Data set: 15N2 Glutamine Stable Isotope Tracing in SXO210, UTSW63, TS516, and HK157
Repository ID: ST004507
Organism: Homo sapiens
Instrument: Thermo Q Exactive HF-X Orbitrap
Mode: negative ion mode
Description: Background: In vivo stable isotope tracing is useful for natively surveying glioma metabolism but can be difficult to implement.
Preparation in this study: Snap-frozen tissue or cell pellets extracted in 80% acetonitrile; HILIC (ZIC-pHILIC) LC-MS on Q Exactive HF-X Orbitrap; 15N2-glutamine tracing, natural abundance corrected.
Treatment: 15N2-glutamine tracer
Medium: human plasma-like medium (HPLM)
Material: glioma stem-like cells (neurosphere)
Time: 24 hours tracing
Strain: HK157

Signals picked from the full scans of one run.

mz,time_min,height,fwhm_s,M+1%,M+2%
392.880,5.29,3.8e4,41,-,-
280.957,5.29,3.7e4,91,-,-
318.864,5.31,9.7e4,66,-,-
232.979,5.31,7.1e4,74,-,-
132.946,5.31,5.0e4,46,-,-
168.949,5.34,1.6e5,31,-,-
310.935,5.34,3.9e4,52,-,-
136.045,5.34,3.4e4,13,-,-
220.944,5.36,3.7e5,67,-,-
302.890,5.36,2.0e5,68,-,-
286.916,5.36,2.0e5,77,-,-
384.893,5.36,1.3e5,49,-,-
168.985,5.36,9.6e4,44,-,-
384.959,5.36,8.9e4,19,-,-
141.012,5.36,8.4e4,39,-,-
158.970,5.36,6.5e4,76,-,-
229.055,5.36,5.4e4,11,-,-
522.863,5.36,3.4e4,69,-,-
302.947,5.38,2.2e5,49,-,-
400.867,5.38,7.5e4,54,-,-
336.887,5.38,3.4e4,20,-,-
358.856,5.40,5.0e4,74,-,-
163.072,5.42,1.6e5,8,-,-
140.986,5.42,1.5e5,7,-,-
141.048,5.42,1.2e5,21,-,-
199.049,5.42,5.7e4,7,-,-
254.961,5.44,1.4e5,139,-,-
368.919,5.44,1.3e5,49,-,-
101.042,5.44,4.3e4,29,-,-
408.911,5.44,4.0e4,45,-,-
131.071,5.44,3.9e4,53,-,-
231.052,5.44,3.8e4,114,-,-
263.958,5.44,3.4e4,50,-,-
149.994,5.46,6.7e4,54,-,-
440.859,5.46,4.3e4,49,-,-
229.041,5.48,9.0e4,59,-,-
157.027,5.48,4.2e4,43,-,-
178.051,5.50,1.5e5,8,-,-
286.973,5.50,1.2e5,48,-,-
229.111,5.50,1.1e5,53,-,-
132.012,5.50,5.4e4,7,-,-
231.054,5.50,3.4e4,35,-,-
110.036,5.52,6.4e5,20,-,-
249.049,5.52,1.7e5,9,-,-
173.082,5.52,6.8e4,9,-,-
222.030,5.52,6.6e4,7,-,-
352.945,5.52,5.1e4,48,-,-
246.074,5.54,3.7e5,8,13,-
262.048,5.54,1.1e5,8,-,-
147.045,5.54,9.6e4,8,-,-
196.983,5.54,8.7e4,53,-,-
204.064,5.54,8.1e4,7,-,-
276.943,5.54,4.2e4,62,-,-
265.023,5.54,4.0e4,8,-,-
228.982,5.56,1.1e5,35,-,-
334.895,5.56,6.4e4,40,-,-
168.994,5.56,6.1e4,12,-,-
203.022,5.56,3.3e4,22,-,-
236.918,5.58,1.7e5,143,-,-
374.920,5.58,4.5e4,43,-,-
416.841,5.58,3.3e4,50,-,-
118.969,5.60,7.4e4,94,-,-
280.927,5.60,3.5e4,32,-,-
267.073,5.64,1.8e5,10,-,-
141.047,5.64,1.6e5,26,-,-
454.111,5.64,6.0e4,12,-,-
119.059,5.64,5.6e4,53,-,-
213.087,5.64,5.4e4,7,-,-
268.070,5.64,4.0e4,7,-,-
166.016,5.64,3.6e4,9,-,-
131.084,5.66,4.8e5,8,7,-
384.960,5.66,8.5e4,10,-,-
176.983,5.66,7.6e4,15,-,-
228.064,5.66,7.1e4,9,-,-
176.092,5.66,6.4e4,8,-,-
170.080,5.66,5.0e4,8,-,-
390.894,5.66,3.9e4,57,-,-
212.090,5.68,2.8e5,9,11,-
266.089,5.68,1.5e5,9,-,-
130.059,5.68,5.7e4,6,-,-
181.009,5.70,3.0e5,136,-,-
215.065,5.70,1.1e5,9,-,-
289.101,5.70,1.0e5,9,-,-
130.089,5.70,6.4e4,7,-,-
384.988,5.70,4.9e4,7,-,-
320.919,5.70,3.7e4,37,-,-
166.054,5.71,5.2e5,55,-,-
140.986,5.71,1.4e5,14,-,-
300.106,5.71,4.5e4,7,-,-
157.027,5.71,4.1e4,16,-,-
156.955,5.71,3.7e4,20,-,-
218.103,5.73,5.3e5,8,11,-
141.048,5.73,1.4e5,6,-,-
229.113,5.73,5.5e4,15,-,-
506.888,5.73,4.5e4,20,-,-
142.996,5.73,4.1e4,48,-,-
352.938,5.75,4.4e4,41,-,-
243.080,5.75,4.2e4,9,-,-
564.873,5.75,3.6e4,29,-,-
141.025,5.75,3.5e4,20,-,-
